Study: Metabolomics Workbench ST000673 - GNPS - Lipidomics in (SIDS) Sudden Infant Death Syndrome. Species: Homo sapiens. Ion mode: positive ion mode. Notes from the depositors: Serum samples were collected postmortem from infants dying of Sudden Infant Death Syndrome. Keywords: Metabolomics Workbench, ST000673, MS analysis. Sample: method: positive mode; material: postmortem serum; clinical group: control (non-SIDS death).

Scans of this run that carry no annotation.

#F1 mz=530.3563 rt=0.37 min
strong (>30%): 530.357
medium (5-30%): 112.897 133.083 147.100 166.951 202.971 269.000 284.971 292.880 308.902 335.126 336.124 432.836 448.875 448.974 470.158 494.161 512.209 513.333
weak (<5%): 186.994 481.244 522.360

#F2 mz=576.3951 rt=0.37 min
strong (>30%): 576.393
medium (5-30%): 112.897 133.086 150.978 166.950 292.873 314.983 322.886 330.959 478.984 494.961 541.341 559.365
weak (<5%): 89.062 136.941 177.115 218.942 268.834 294.871 396.995 494.854 568.352

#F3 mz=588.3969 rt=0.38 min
strong (>30%): 292.879 294.872 490.828
medium (5-30%): 89.061 112.897 114.891 133.086 136.938 234.918 236.911 276.904 308.839 308.850 310.848 316.917 334.889 392.849 392.904 408.823 539.261 539.775 579.897

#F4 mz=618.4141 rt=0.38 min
strong (>30%): 89.060 114.895 133.085 136.941 147.103 166.949 177.113 234.915 294.872 422.915 490.829 520.839 569.269 585.655 601.419 609.913
medium (5-30%): 292.877 310.848 324.889 346.927 422.856 496.903

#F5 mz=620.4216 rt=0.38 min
strong (>30%): 620.415
medium (5-30%): 89.064 112.897 133.088 136.941 166.951 191.127 218.941 234.915 276.902 292.874 300.943 316.920 332.899 440.911 456.882 520.840 522.279 522.737 522.918 538.889 603.404

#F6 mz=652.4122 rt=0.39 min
strong (>30%): 292.875 456.884 472.856 554.297 554.859
medium (5-30%): 112.897 133.086 136.941 218.941 234.915 276.900 294.870 308.845 316.921 332.891 488.831 496.896 570.831 594.869 602.337 603.321 619.681

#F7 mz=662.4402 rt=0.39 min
strong (>30%): 136.940 218.942 234.916 292.872 294.874 300.945 302.946 316.920 318.921 466.781 482.924 498.896 564.757 564.928 627.377
medium (5-30%): 220.942 310.844 466.956 513.336 580.900 629.687 645.420

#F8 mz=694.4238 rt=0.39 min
strong (>30%): 316.921 318.919 498.897 596.871 645.369
medium (5-30%): 136.940 138.939 218.941 220.942 234.916 236.916 300.945 332.896 334.892 398.920 400.928 414.896 416.894 496.900 514.867 594.875 645.874

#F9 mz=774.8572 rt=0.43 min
strong (>30%): 316.920 496.898 578.900 594.875 774.851
medium (5-30%): 136.939 218.941 234.916 300.944 332.893 398.922 414.896 480.922 512.873 579.238 610.855 676.875 676.956 725.430 725.927 726.426
weak (<5%): 733.929

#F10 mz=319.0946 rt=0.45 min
strong (>30%): 138.938 319.094
medium (5-30%): 136.940 218.942 220.941 236.916 274.909
weak (<5%): 94.931 122.925 160.902 176.874 176.933 220.901 221.032 234.919

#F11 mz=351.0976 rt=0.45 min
strong (>30%): 351.098
weak (<5%): 136.939 187.001 251.098 252.925 253.081 253.119 253.149 269.082 269.116 291.081 316.219 333.205 334.227

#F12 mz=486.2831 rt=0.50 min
strong (>30%): 486.285
medium (5-30%): 100.114 387.180 469.339
weak (<5%): 55.058 59.053 83.087 89.061 103.075 105.072 121.065 133.086 145.124 147.100 159.137 189.148 191.127 203.167 205.140 235.161 267.121 477.835

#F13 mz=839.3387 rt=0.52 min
strong (>30%): 425.136 453.167
medium (5-30%): 839.340

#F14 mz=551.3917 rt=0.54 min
strong (>30%): 453.167 551.394
medium (5-30%): 542.883
weak (<5%): 137.071 145.122 415.214 543.386

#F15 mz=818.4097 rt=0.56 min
strong (>30%): 415.212 432.238
medium (5-30%): 119.086 281.139 387.181 404.208 818.410
weak (<5%): 135.081 267.123

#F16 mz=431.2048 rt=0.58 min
strong (>30%): 133.065 297.132
medium (5-30%): 119.086 120.091 151.074 279.121 280.128 414.200 415.209
weak (<5%): 105.071 127.038 129.057 135.078 259.162 309.119 311.224 395.316 396.177 396.315 413.204 413.313 414.236

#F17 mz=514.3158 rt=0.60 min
strong (>30%): 514.315
medium (5-30%): 100.113 119.086 415.211
weak (<5%): 55.057 83.087 135.081 145.122 159.138 203.164 281.138 454.164 497.367 505.862

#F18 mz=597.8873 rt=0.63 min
strong (>30%): 597.892
medium (5-30%): 589.379 592.405
weak (<5%): 59.052 89.061 101.098 133.091 145.126 159.130 184.142 184.186 189.147 191.128 203.170 247.187 461.259 497.324 535.300 536.169 549.305 566.241 567.318

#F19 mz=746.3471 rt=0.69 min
strong (>30%): 415.211 432.237
medium (5-30%): 119.086
weak (<5%): 135.081 281.137 746.353

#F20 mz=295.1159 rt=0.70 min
strong (>30%): 133.066 295.115
medium (5-30%): 105.070 107.087 151.081 165.017 201.048 277.102 277.213
weak (<5%): 77.042 97.029 127.039 135.056 135.084 166.130 199.027 222.113 235.169 253.168 277.117 278.148 278.192

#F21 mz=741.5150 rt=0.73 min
strong (>30%): 741.514
weak (<5%): 59.052 89.064 133.086 145.122 147.103 159.137 177.111 189.150 191.127 203.163 337.219 365.251 367.223 415.219 437.195 453.170 483.321 530.382 733.002 733.512 739.152

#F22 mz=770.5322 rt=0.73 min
strong (>30%): 339.232 770.528
medium (5-30%): 283.168 415.211
weak (<5%): 119.087 762.020

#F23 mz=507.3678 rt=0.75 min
strong (>30%): 507.368
medium (5-30%): 89.061 133.086 159.138 498.856
weak (<5%): 59.052 103.077 115.111 131.106 145.121 147.103 177.112 189.147 191.128 203.166 217.191 235.155 278.709 322.750 451.169 472.324 499.357

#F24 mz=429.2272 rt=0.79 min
strong (>30%): 119.087 133.101 429.228
medium (5-30%): 229.142 313.117 369.179
weak (<5%): 59.064 93.070 105.069 105.077 117.068 127.041 131.088 133.064 135.073 135.087 143.074 149.104 171.097

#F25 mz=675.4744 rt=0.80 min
strong (>30%): 615.185 616.176
medium (5-30%): 59.053 89.062 133.086 145.122 159.137 189.148 191.131 203.165 217.176 437.186 614.184 617.190 658.478 666.962
weak (<5%): 101.097 131.106 160.141 173.156 177.114 235.155

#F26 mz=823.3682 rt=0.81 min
strong (>30%): 409.168 437.193 823.374
medium (5-30%): 408.186 409.255 438.195 616.178
weak (<5%): 407.181 439.197 453.165 455.168

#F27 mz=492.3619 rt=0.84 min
strong (>30%): 483.850 492.363
medium (5-30%): 59.052 89.061 133.086 159.140 203.167 363.169 419.230 475.298 484.350
weak (<5%): 88.113 101.098 115.114 145.124 147.101 205.139 233.176 307.116 337.221 456.324 475.280

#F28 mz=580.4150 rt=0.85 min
strong (>30%): 580.414
medium (5-30%): 571.901
weak (<5%): 59.055 88.114 89.062 103.076 115.111 131.105 133.087 145.122 147.098 159.138 175.135 177.111 217.180 235.158 393.282 437.191 541.355 545.370 545.429 572.397

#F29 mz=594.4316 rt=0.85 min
strong (>30%): 594.428
medium (5-30%): 88.114 538.266 559.375 585.919
weak (<5%): 59.054 89.062 102.128 103.077 115.116 131.106 133.085 145.122 147.100 159.137 177.112 191.129 203.164 205.141 451.166 486.337 558.392

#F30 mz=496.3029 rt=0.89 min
strong (>30%): 496.304
medium (5-30%): 100.113 397.203 437.186
weak (<5%): 83.090 119.086 133.062 197.195 263.127 283.175 436.176 437.209 438.186 438.208 479.336

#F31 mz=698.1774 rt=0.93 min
strong (>30%): 638.159 698.179
medium (5-30%): 521.140 594.166 656.168

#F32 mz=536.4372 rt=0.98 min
strong (>30%): 501.391
medium (5-30%): 205.159 223.170 251.201 277.216 399.184 405.300 407.311 465.370 483.381 519.239 519.403 527.878
weak (<5%): 133.064 163.147 187.149 249.185 279.122 279.233 369.282 447.365 449.144

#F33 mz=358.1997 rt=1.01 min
strong (>30%): 256.961 341.094 358.202
medium (5-30%): 149.023 229.046 309.210 313.142 313.159 341.187 341.235 341.269
weak (<5%): 91.055 165.065 167.098 173.097 173.126 191.144 205.089 215.027 221.113 253.147 341.176

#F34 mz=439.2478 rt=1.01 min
strong (>30%): 119.086 261.113 439.247
medium (5-30%): 133.065 305.166 338.206 368.301 385.305 386.314 397.209 403.319 421.327 421.348 422.318
weak (<5%): 91.051 111.042 113.062 117.067 155.108 252.170 277.109 393.352

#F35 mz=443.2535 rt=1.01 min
strong (>30%): 443.258
medium (5-30%): 263.136 264.130 398.213
weak (<5%): 59.062 59.068 88.116 100.042 101.110 101.118 119.082 119.091 135.080 147.115 291.115 301.140 383.003 383.191 383.325 389.345 398.180 425.337

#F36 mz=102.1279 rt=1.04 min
strong (>30%): 60.048 102.129
medium (5-30%): 58.069 60.084 74.098
weak (<5%): 72.083

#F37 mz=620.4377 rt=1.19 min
strong (>30%): 585.396 620.432
medium (5-30%): 315.216 329.233 499.323 527.358 603.404
weak (<5%): 229.142 257.169 271.187 343.246 357.266 441.279 558.292

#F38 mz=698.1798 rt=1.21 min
strong (>30%): 638.155 698.177
medium (5-30%): 521.135 594.166 656.169

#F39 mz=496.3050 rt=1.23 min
strong (>30%): 496.311
medium (5-30%): 100.114 397.202 479.382
weak (<5%): 104.104 119.084 175.110 184.074 186.074 197.192 263.131 273.033 283.167 283.183 328.133 425.345 443.359 455.128 455.174 461.345 478.309 478.397

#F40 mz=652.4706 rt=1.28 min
strong (>30%): 652.471
medium (5-30%): 643.955
weak (<5%): 103.077 115.115 131.104 133.086 145.122 147.105 159.136 184.073 189.150 191.133 203.163 205.137 217.176 339.233 542.390 567.327 590.304 592.305 592.347 635.365

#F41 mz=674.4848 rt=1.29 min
strong (>30%): 614.181 616.177 674.486
medium (5-30%): 657.390
weak (<5%): 133.087 555.168 557.161 665.970

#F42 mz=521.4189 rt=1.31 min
strong (>30%): 184.074 503.332
medium (5-30%): 104.108 185.077
weak (<5%): 86.097 105.111 125.000 338.278 444.262 503.406

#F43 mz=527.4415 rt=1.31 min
strong (>30%): 386.276 509.286 527.442
medium (5-30%): 59.063 219.180 312.242 355.280 385.267 385.288 468.276 491.353
weak (<5%): 113.096 121.104 132.091 133.098 145.101 157.095 228.188 338.268 494.323

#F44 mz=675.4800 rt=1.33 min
strong (>30%): 675.479
medium (5-30%): 59.063 615.185 616.175 617.179
weak (<5%): 485.139 498.137 510.213 531.252 556.184 557.161 614.176 658.363 673.330

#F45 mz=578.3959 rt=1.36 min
strong (>30%): 520.339 578.389
medium (5-30%): 184.073 451.165 561.273
weak (<5%): 395.100 502.329

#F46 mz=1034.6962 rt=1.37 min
strong (>30%): 566.320 1034.700
medium (5-30%): 507.250 542.319

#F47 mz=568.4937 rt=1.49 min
strong (>30%): 184.072 509.260 568.492
medium (5-30%): 100.114 104.107 146.980 363.292 385.270 433.362 469.383 508.341 533.448 550.328
weak (<5%): 371.227 415.347 469.404 533.383

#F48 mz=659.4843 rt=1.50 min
strong (>30%): 659.482
medium (5-30%): 581.351 599.365 618.181
weak (<5%): 59.053 89.059 133.086 147.105 159.141 217.176 269.200 270.707 375.182 421.334 484.337 525.325 581.335 581.377 599.285 617.177 642.487 650.965

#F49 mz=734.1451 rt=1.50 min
strong (>30%): 616.175 638.158 734.144
medium (5-30%): 674.229
weak (<5%): 521.140 548.351 549.349 594.159 617.179 656.173 674.147 674.186

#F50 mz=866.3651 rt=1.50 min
strong (>30%): 638.159 866.365
medium (5-30%): 521.141 594.174 616.175
weak (<5%): 542.308 561.394 656.182

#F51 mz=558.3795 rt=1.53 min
strong (>30%): 372.228 373.232 505.414 523.428 541.438 558.384
medium (5-30%): 88.113 89.060 133.087 135.092 371.227 423.332 469.396 487.406 499.234 522.422 540.431 541.416
weak (<5%): 163.146 177.112 317.268 467.370

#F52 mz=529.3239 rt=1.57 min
strong (>30%): 529.327
medium (5-30%): 59.065 441.167 511.310
weak (<5%): 357.288 388.287 388.307 494.394 511.397 512.302 512.321 512.397

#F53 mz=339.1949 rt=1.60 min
strong (>30%): 133.065 189.127 283.174
medium (5-30%): 158.995 219.021 256.132 339.198
weak (<5%): 98.977 105.073 121.066 121.097 147.117 256.165 256.965

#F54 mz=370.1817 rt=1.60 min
strong (>30%): 157.101 219.173 370.182
medium (5-30%): 133.064 141.073 142.080 148.087 203.107 203.140 227.127 335.289 353.277
weak (<5%): 121.066 145.100 149.093 164.019 170.108 185.132 258.058 261.223 353.159 353.205

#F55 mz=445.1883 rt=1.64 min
strong (>30%): 445.191
medium (5-30%): 223.053 271.208 279.111 333.069 389.125
weak (<5%): 59.066 83.052 147.022 147.115 159.076 197.121 205.046 215.144 241.053 264.951 271.225 335.175 335.193 363.075

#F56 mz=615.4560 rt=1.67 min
strong (>30%): 615.460
weak (<5%): 59.063 88.116 219.162 497.160 555.162 555.331 556.169 574.328 580.489 597.456 613.489

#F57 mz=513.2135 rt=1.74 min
strong (>30%): 457.153 513.214
medium (5-30%): 250.984 496.405
weak (<5%): 327.201 328.206 393.181 442.379 478.399

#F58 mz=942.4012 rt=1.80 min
strong (>30%): 638.159 942.395
medium (5-30%): 426.360 544.333 616.173 617.180
weak (<5%): 485.270 518.314 521.137 532.338 594.162 594.187 656.166 662.145

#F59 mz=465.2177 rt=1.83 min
strong (>30%): 235.148 331.146 465.219
medium (5-30%): 119.087 167.061 220.124 223.149 225.067 237.162 281.109 299.115 313.139 448.355
weak (<5%): 131.089 145.100 149.050 165.049 197.076 205.101 209.126 222.138 234.136

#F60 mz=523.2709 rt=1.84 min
strong (>30%): 184.073 505.348
medium (5-30%): 104.108 105.110 125.000 185.076 523.264
weak (<5%): 86.098 337.218 340.295
